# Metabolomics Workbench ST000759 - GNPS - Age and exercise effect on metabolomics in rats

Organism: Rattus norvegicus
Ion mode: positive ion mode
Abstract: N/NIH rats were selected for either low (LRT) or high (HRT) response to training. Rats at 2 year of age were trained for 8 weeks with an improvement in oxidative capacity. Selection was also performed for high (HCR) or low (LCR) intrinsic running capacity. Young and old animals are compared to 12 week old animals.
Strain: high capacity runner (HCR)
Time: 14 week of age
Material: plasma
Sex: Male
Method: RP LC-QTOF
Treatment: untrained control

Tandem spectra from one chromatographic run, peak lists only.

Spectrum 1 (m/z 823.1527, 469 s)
TOP (50-100%) | 809.651; 810.654; 823.155
HIGH (15-50%) | 184.072; 652.598; 750.576; 776.590; 777.588; 810.598
MID (4-15%) | 626.583; 627.592; 639.571; 652.584; 751.581; 751.603; 808.585; 809.585; 813.700

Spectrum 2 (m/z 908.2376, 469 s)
TOP (50-100%) | 908.233
HIGH (15-50%) | 355.071; 371.102
MID (4-15%) | 281.051; 341.017; 429.090; 445.120
LOW (0-4%) | 223.064; 266.999; 297.082; 415.046; 447.094; 503.103; 519.137; 835.665; 836.677; 849.659; 878.113

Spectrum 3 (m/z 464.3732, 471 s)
TOP (50-100%) | 464.370
HIGH (15-50%) | 74.097; 447.117
MID (4-15%) | 102.129; 149.021; 171.133; 343.017; 431.079
LOW (0-4%) | 88.117; 147.069; 419.324; 429.068; 434.302; 434.317

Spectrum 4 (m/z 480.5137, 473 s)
TOP (50-100%) | 88.113; 480.511
HIGH (15-50%) | 89.116
MID (4-15%) | 256.259; 420.309
LOW (0-4%) | 90.115; 98.103; 381.332; 420.324; 463.377

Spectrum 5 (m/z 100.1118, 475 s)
TOP (50-100%) | 55.057; 83.087; 100.115
MID (4-15%) | 53.041
LOW (0-4%) | 58.069

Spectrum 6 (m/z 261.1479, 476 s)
TOP (50-100%) | 98.976; 141.040; 201.098
HIGH (15-50%) | 158.989; 159.056; 160.031
MID (4-15%) | 139.995; 141.009

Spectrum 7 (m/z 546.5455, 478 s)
TOP (50-100%) | 546.543
HIGH (15-50%) | 151.098
MID (4-15%) | 89.063; 133.087; 487.290
LOW (0-4%) | 100.112; 104.107; 270.284; 333.302; 333.315; 347.304; 347.320; 529.379

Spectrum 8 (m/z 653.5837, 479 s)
TOP (50-100%) | 653.592
MID (4-15%) | 59.064; 88.112; 355.325; 618.535
LOW (0-4%) | 312.293; 356.338; 576.499; 618.519; 635.627

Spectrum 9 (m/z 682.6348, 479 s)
TOP (50-100%) | 665.459; 682.626
HIGH (15-50%) | 553.340; 664.628
MID (4-15%) | 88.112; 100.113; 282.280; 369.354; 497.253; 497.281; 552.344; 608.396; 609.397; 646.593; 664.662
LOW (0-4%) | 279.203; 441.289; 496.272

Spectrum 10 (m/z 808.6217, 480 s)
TOP (50-100%) | 625.516; 667.603; 749.511; 749.626
HIGH (15-50%) | 184.074
MID (4-15%) | 146.980; 389.310; 417.335; 603.527; 625.621; 806.000

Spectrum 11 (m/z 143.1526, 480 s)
TOP (50-100%) | 143.154
HIGH (15-50%) | 59.063; 101.109
MID (4-15%) | 83.048; 84.082; 125.106
LOW (0-4%) | 60.047; 60.052; 82.999; 83.062; 96.088; 101.010; 101.069; 102.093

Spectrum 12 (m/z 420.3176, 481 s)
TOP (50-100%) | 420.321
HIGH (15-50%) | 162.947; 411.313
MID (4-15%) | 149.025; 222.023; 264.275; 268.985; 313.010; 325.033; 325.047; 403.143
LOW (0-4%) | 71.088; 88.117; 129.020; 294.172; 295.001; 297.019; 323.000

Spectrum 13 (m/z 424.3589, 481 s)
TOP (50-100%) | 239.151; 407.340
HIGH (15-50%) | 89.060; 133.086; 151.097
MID (4-15%) | 102.133; 139.086; 177.108; 323.171; 325.296; 337.219
LOW (0-4%) | 88.112; 195.125; 325.326

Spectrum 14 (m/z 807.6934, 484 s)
TOP (50-100%) | 807.690
MID (4-15%) | 748.622
LOW (0-4%) | 59.062; 184.074; 416.266; 600.613; 618.623; 624.492; 624.579; 624.614; 624.640; 666.591; 748.498; 748.525; 748.564; 764.572; 790.501; 801.685

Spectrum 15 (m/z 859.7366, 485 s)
TOP (50-100%) | 801.681; 859.728
HIGH (15-50%) | 184.072
MID (4-15%) | 823.670; 824.664
LOW (0-4%) | 697.705; 758.565; 815.510; 829.658

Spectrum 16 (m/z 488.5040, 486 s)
TOP (50-100%) | 471.339; 488.511
HIGH (15-50%) | 107.072; 233.191; 277.219; 289.275; 359.211
MID (4-15%) | 57.074; 88.115; 89.060; 165.091; 177.114; 275.255; 391.333; 416.271; 430.386; 471.461; 471.489

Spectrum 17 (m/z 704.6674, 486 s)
TOP (50-100%) | 704.664
MID (4-15%) | 59.064; 184.072
LOW (0-4%) | 143.112; 185.077; 283.264; 314.150; 314.283; 335.213; 369.350; 370.357; 628.588; 646.624; 686.545

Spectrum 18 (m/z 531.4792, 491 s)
TOP (50-100%) | 419.359; 475.411; 531.476
HIGH (15-50%) | 107.050; 149.061; 167.070
MID (4-15%) | 163.114
LOW (0-4%) | 121.067; 141.104

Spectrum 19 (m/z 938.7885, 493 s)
TOP (50-100%) | 391.285; 837.680
HIGH (15-50%) | 475.413; 548.505; 778.602; 853.645
MID (4-15%) | 419.347; 531.472; 559.516; 654.600; 794.583; 838.673; 853.676; 856.560; 878.642; 880.658; 880.679; 885.682

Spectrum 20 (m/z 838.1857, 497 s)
TOP (50-100%) | 654.616; 778.610
HIGH (15-50%) | 779.607; 838.185
MID (4-15%) | 655.620
LOW (0-4%) | 614.627

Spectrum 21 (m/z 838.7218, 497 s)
TOP (50-100%) | 779.613
HIGH (15-50%) | 655.619
MID (4-15%) | 654.614; 778.608

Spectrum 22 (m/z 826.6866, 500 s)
TOP (50-100%) | 815.698
HIGH (15-50%) | 184.074; 778.610
MID (4-15%) | 654.617; 767.593
LOW (0-4%) | 436.340

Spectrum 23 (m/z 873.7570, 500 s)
TOP (50-100%) | 815.701
HIGH (15-50%) | 873.748
MID (4-15%) | 184.073; 786.601

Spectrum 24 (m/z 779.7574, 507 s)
TOP (50-100%) | 744.626
HIGH (15-50%) | 132.138; 221.045; 474.333; 762.636; 779.766
MID (4-15%) | 222.048; 461.293; 473.334; 714.585; 726.616
LOW (0-4%) | 193.016; 237.048; 462.298; 480.312; 492.347; 662.642; 761.624

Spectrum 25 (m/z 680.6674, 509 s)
TOP (50-100%) | 663.455
HIGH (15-50%) | 495.265; 551.326; 607.389; 680.660
MID (4-15%) | 369.363; 575.495
LOW (0-4%) | 59.064; 383.323; 413.255; 439.188; 439.210; 662.638

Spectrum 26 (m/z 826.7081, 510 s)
TOP (50-100%) | 808.697
HIGH (15-50%) | 646.652
MID (4-15%) | 184.072; 264.269; 391.290; 436.346; 628.635; 664.659; 767.498; 815.689
LOW (0-4%) | 278.286; 282.282; 616.636; 767.575; 815.712

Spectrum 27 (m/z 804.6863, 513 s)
TOP (50-100%) | 413.266; 414.268; 804.684
MID (4-15%) | 184.072; 621.484; 745.476
LOW (0-4%) | 100.112; 301.140

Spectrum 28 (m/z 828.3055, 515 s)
TOP (50-100%) | 184.073; 828.306
HIGH (15-50%) | 88.113; 687.641
MID (4-15%) | 768.561; 769.473; 804.560; 823.669
LOW (0-4%) | 243.075; 632.631; 645.484; 646.463; 727.574; 768.642; 769.508; 811.627; 817.720; 823.647

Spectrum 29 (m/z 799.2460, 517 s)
TOP (50-100%) | 799.247
MID (4-15%) | 59.063; 391.276; 392.286
LOW (0-4%) | 149.023; 167.036; 184.070; 658.613; 796.681

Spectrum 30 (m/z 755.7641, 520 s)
TOP (50-100%) | 755.760
HIGH (15-50%) | 88.113; 668.660
MID (4-15%) | 454.340; 482.399; 650.637
LOW (0-4%) | 451.518; 452.528; 453.358; 454.364; 481.396; 580.543; 580.568; 611.883; 642.642; 695.537; 695.569; 696.498

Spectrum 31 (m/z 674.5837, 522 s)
TOP (50-100%) | 674.586
LOW (0-4%) | 433.182; 527.305; 657.470; 657.537; 672.447

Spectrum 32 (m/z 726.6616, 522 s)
TOP (50-100%) | 726.652
HIGH (15-50%) | 88.113
MID (4-15%) | 357.202; 370.352; 371.358
LOW (0-4%) | 89.119; 335.118; 336.128; 358.188; 358.208; 369.347; 372.360; 414.265; 453.367; 579.531; 668.611; 690.656; 708.682

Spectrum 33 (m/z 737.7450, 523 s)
TOP (50-100%) | 737.747
HIGH (15-50%) | 632.639; 702.582
MID (4-15%) | 59.063; 88.112; 102.129; 264.267; 384.370; 432.288; 579.528; 620.624; 638.638; 684.557; 720.547; 720.592
LOW (0-4%) | 636.556; 677.524; 720.670

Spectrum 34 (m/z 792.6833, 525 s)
TOP (50-100%) | 792.681
HIGH (15-50%) | 88.113
LOW (0-4%) | 184.073; 310.312; 385.272; 493.386; 607.562; 647.564; 774.531

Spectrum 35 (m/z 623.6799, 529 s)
TOP (50-100%) | 623.685
HIGH (15-50%) | 88.113
MID (4-15%) | 233.138
LOW (0-4%) | 59.062

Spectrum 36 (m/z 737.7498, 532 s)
TOP (50-100%) | 737.749
HIGH (15-50%) | 88.113; 632.634
MID (4-15%) | 264.269; 650.644
LOW (0-4%) | 614.625

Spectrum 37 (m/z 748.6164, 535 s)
TOP (50-100%) | 748.613
HIGH (15-50%) | 432.351
LOW (0-4%) | 184.072; 358.198; 492.366; 607.574; 670.569; 688.565; 730.620; 731.355

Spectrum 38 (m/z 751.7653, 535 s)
TOP (50-100%) | 751.764
HIGH (15-50%) | 102.128; 634.643
MID (4-15%) | 88.113; 632.633; 650.651; 652.667; 710.388
LOW (0-4%) | 89.116; 264.269; 265.272; 432.362; 616.636; 633.622; 646.651; 651.633; 734.600; 734.651

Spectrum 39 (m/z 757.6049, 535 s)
TOP (50-100%) | 672.629
MID (4-15%) | 184.074; 552.508; 695.616
LOW (0-4%) | 361.296; 429.400; 484.370; 675.645

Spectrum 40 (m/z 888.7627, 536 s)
TOP (50-100%) | 853.727; 888.755
MID (4-15%) | 571.478; 573.487; 575.504; 597.488; 599.501; 871.739
LOW (0-4%) | 591.500; 787.608; 830.699; 835.719

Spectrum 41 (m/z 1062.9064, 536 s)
TOP (50-100%) | 672.628; 1062.897
MID (4-15%) | 413.272
LOW (0-4%) | 308.298; 309.298; 1045.840; 1045.887

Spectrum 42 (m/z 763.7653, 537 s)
TOP (50-100%) | 184.073; 763.762
HIGH (15-50%) | 185.076; 646.649
MID (4-15%) | 88.114; 264.267; 658.652; 664.655; 746.644

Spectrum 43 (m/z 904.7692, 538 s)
TOP (50-100%) | 904.760
HIGH (15-50%) | 605.476; 631.494; 887.570
MID (4-15%) | 293.211; 577.517; 887.733
LOW (0-4%) | 88.112; 184.074; 551.506; 613.487; 621.310; 817.703; 844.587; 846.694; 869.699; 869.726; 869.767

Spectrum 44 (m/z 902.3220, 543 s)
TOP (50-100%) | 902.327
HIGH (15-50%) | 88.111
MID (4-15%) | 629.476; 843.611; 866.679; 867.735; 867.759
LOW (0-4%) | 575.505; 576.520; 721.485; 780.065; 815.692; 842.550; 843.663; 866.714; 867.680; 867.709; 885.381

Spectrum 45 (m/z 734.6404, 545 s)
TOP (50-100%) | 734.639
HIGH (15-50%) | 184.073
MID (4-15%) | 88.112; 369.351; 395.368; 413.378; 437.363; 575.500
LOW (0-4%) | 367.342; 461.369; 521.458; 547.459; 549.484; 669.352; 674.612; 716.642; 716.699; 717.610

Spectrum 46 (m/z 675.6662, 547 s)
TOP (50-100%) | 640.629
HIGH (15-50%) | 360.353
MID (4-15%) | 675.667
LOW (0-4%) | 658.639

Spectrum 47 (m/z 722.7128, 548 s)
TOP (50-100%) | 722.714
MID (4-15%) | 59.063; 184.075; 339.286; 369.351; 423.359; 425.359; 449.364; 575.500; 581.539; 607.572; 664.653; 680.615; 680.643; 687.650; 704.655; 705.514
LOW (0-4%) | 495.448

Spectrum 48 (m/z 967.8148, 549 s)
TOP (50-100%) | 967.814
MID (4-15%) | 184.072
LOW (0-4%) | 650.525; 680.631; 685.565; 863.575; 866.720; 880.718; 882.712; 907.556; 907.654; 932.781; 950.782; 964.728

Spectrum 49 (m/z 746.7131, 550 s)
TOP (50-100%) | 88.114
HIGH (15-50%) | 102.128; 680.623; 686.633
MID (4-15%) | 88.077; 89.117; 184.073; 702.619
LOW (0-4%) | 360.348; 640.647; 645.597; 711.649

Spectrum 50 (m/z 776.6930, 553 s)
TOP (50-100%) | 776.688
HIGH (15-50%) | 640.628
MID (4-15%) | 88.113; 577.508; 675.666; 759.743
LOW (0-4%) | 102.090; 132.137; 133.084; 184.076; 591.345; 591.365; 680.634; 716.469; 716.602; 740.623; 759.602; 759.696

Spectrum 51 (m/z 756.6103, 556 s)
TOP (50-100%) | 756.607
HIGH (15-50%) | 337.242; 696.583
LOW (0-4%) | 100.112; 184.079; 360.351; 365.141; 397.291; 416.313; 636.531; 754.184

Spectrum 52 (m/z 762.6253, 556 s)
TOP (50-100%) | 680.622
HIGH (15-50%) | 184.074; 465.395; 573.489
MID (4-15%) | 463.379; 491.412; 601.523; 702.603; 745.634
LOW (0-4%) | 343.258

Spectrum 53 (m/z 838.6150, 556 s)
TOP (50-100%) | 778.586; 838.626
HIGH (15-50%) | 577.520
MID (4-15%) | 419.242; 547.474; 549.484; 551.503; 565.482; 761.504; 773.547; 779.612; 791.559
LOW (0-4%) | 184.074; 313.269; 498.314; 579.529; 680.626; 821.727

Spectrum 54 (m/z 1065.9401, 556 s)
TOP (50-100%) | 391.286; 640.628
HIGH (15-50%) | 675.670; 1065.951
MID (4-15%) | 113.133; 149.023; 167.037; 261.134; 310.314; 360.346; 408.323; 413.268; 980.820; 1048.891
LOW (0-4%) | 184.071; 279.149; 279.162

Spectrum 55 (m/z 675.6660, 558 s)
TOP (50-100%) | 640.629
MID (4-15%) | 360.353; 675.667
LOW (0-4%) | 658.641

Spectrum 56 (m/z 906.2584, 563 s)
TOP (50-100%) | 906.261
HIGH (15-50%) | 429.089
MID (4-15%) | 341.020; 355.071
LOW (0-4%) | 147.065; 207.033; 221.084; 266.998; 281.051; 295.105; 369.125; 415.039; 489.063; 503.111; 651.150; 889.247

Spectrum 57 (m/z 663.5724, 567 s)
TOP (50-100%) | 369.352; 663.563
HIGH (15-50%) | 295.226; 607.387
MID (4-15%) | 277.217; 495.266; 551.333; 576.420
LOW (0-4%) | 88.112; 102.127; 147.114; 161.131; 179.145; 243.212; 257.231; 439.197; 562.414; 607.426

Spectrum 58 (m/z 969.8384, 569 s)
TOP (50-100%) | 969.835
HIGH (15-50%) | 184.073
LOW (0-4%) | 641.465; 667.474; 685.553; 685.577; 934.801

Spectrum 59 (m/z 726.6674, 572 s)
TOP (50-100%) | 726.663
HIGH (15-50%) | 453.394; 467.410; 481.425; 537.489
MID (4-15%) | 495.441; 509.456; 523.472; 691.643
LOW (0-4%) | 88.113; 397.364; 425.361; 439.380; 551.502; 565.509; 579.536; 691.669; 709.641

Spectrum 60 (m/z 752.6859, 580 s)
TOP (50-100%) | 752.679
MID (4-15%) | 88.114; 451.380; 453.391; 479.411; 481.420; 493.428; 495.443; 507.438; 563.506; 577.516; 734.743
LOW (0-4%) | 465.391; 481.438; 509.455; 521.453; 535.474; 549.485
